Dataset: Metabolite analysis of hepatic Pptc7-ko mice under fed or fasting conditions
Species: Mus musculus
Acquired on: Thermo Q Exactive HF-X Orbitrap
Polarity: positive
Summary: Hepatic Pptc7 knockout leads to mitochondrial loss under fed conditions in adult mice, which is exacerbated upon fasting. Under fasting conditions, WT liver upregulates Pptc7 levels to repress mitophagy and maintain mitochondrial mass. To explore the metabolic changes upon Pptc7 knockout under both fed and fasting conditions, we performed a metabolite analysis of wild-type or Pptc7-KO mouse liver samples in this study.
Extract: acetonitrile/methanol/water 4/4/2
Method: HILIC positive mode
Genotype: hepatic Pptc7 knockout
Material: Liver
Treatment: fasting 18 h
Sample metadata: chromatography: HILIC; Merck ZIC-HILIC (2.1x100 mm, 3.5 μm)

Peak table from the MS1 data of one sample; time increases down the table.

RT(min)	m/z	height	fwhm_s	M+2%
10.64	273.108	5.8e5	4	-
10.64	772.473	5.7e5	3	-
10.64	267.095	5.1e5	5	-
10.64	919.197	4.9e5	3	-
10.64	345.188	3.8e5	4	-
10.64	694.380	3.0e5	4	-
10.64	303.137	2.8e5	19	-
10.65	227.103	2.5e6	3	-
10.65	897.216	1.8e6	3	-
10.65	132.066	1.5e6	5	-
10.65	344.091	7.6e5	4	-
10.65	266.123	7.4e5	4	-
10.65	318.166	5.2e5	3	-
10.65	114.092	4.1e5	8	-
10.65	289.812	3.4e5	2	-
10.65	247.094	3.4e5	5	-
10.65	708.511	3.3e5	3	-
10.65	290.454	2.9e5	3	-
10.66	309.129	1.8e6	3	-
10.66	157.061	7.8e5	9	-
10.66	393.169	5.7e5	5	-
10.66	358.186	5.2e5	6	-
10.66	98.061	3.7e5	5	-
10.66	115.051	3.4e5	3	-
10.66	174.087	3.4e5	5	-
10.66	169.986	3.3e5	3	-
10.66	175.108	2.7e5	6	-
10.66	277.140	2.5e5	3	-
10.67	630.071	2.2e6	4	-
10.67	144.066	2.2e6	4	-
10.67	405.009	1.6e6	4	-
10.67	168.066	9.1e5	3	-
10.67	126.055	7.7e5	5	-
10.67	96.045	7.2e5	5	-
10.67	422.036	6.3e5	4	-
10.67	625.115	6.1e5	3	-
10.67	100.076	3.7e5	9	-
10.67	597.218	3.1e5	3	-
10.67	315.130	3.0e5	3	-
10.67	382.171	2.6e5	6	-
10.68	937.155	7.6e5	3	-
10.68	386.069	6.0e5	5	-
10.68	535.164	3.6e5	3	-
10.69	712.092	3.6e5	3	-
10.69	288.192	3.0e5	4	-
10.69	190.126	2.8e5	6	-
10.70	754.158	1.4e6	4	-
10.70	147.514	7.9e5	5	-
10.70	306.770	7.4e5	5	-
10.70	309.421	7.2e5	5	-
10.70	247.166	4.4e5	6	-
10.71	203.139	2.6e6	6	-
10.71	233.059	2.5e6	5	-
10.71	100.022	1.5e6	5	-
10.71	308.440	1.2e6	5	-
10.71	307.737	9.2e5	4	-
10.71	306.075	8.5e5	5	-
10.71	291.064	6.5e5	4	-
10.71	177.033	5.9e5	6	-
10.71	470.144	5.0e5	5	-
10.71	142.032	3.8e5	5	-
10.71	146.171	2.8e5	4	-
10.71	322.070	2.8e5	8	-
10.72	219.142	3.0e6	7	-
10.72	346.047	1.7e6	5	-
10.72	162.022	1.3e6	5	-
10.72	637.157	1.2e6	4	-
10.72	653.122	4.7e5	5	-
10.72	116.017	3.5e5	4	-
10.72	340.081	3.2e5	6	-
10.72	492.107	3.0e5	4	-
10.73	102.055	1.9e6	5	-
10.73	147.516	8.7e5	2	-
10.73	76.022	7.9e5	5	-
10.73	125.071	6.0e5	8	-
10.73	245.059	5.1e5	5	-
10.73	290.080	4.0e5	5	-
10.73	356.076	2.7e5	8	-
10.74	146.640	9.1e5	5	-
10.74	131.047	7.9e5	6	-
10.74	80.050	6.3e5	5	-
10.74	129.687	3.6e5	5	-
10.74	613.159	3.4e5	4	-
10.75	790.105	1.1e6	3	-
10.75	809.523	9.9e5	7	-
10.75	659.139	6.6e5	5	-
10.75	225.054	4.0e5	6	-
10.75	302.054	3.1e5	5	-
10.75	561.280	2.8e5	5	-
10.75	169.058	2.6e6	5	-
10.75	126.022	2.3e6	4	-
10.75	230.114	3.1e5	2	-
10.75	220.143	3.1e5	5	-
10.75	334.186	2.7e5	4	-
10.76	275.160	2.2e6	5	-
10.76	330.264	1.3e6	6	-
10.76	191.040	4.2e5	4	-
10.76	185.032	3.6e5	3	-
10.76	219.135	2.9e5	10	-
10.78	190.119	2.2e6	5	-
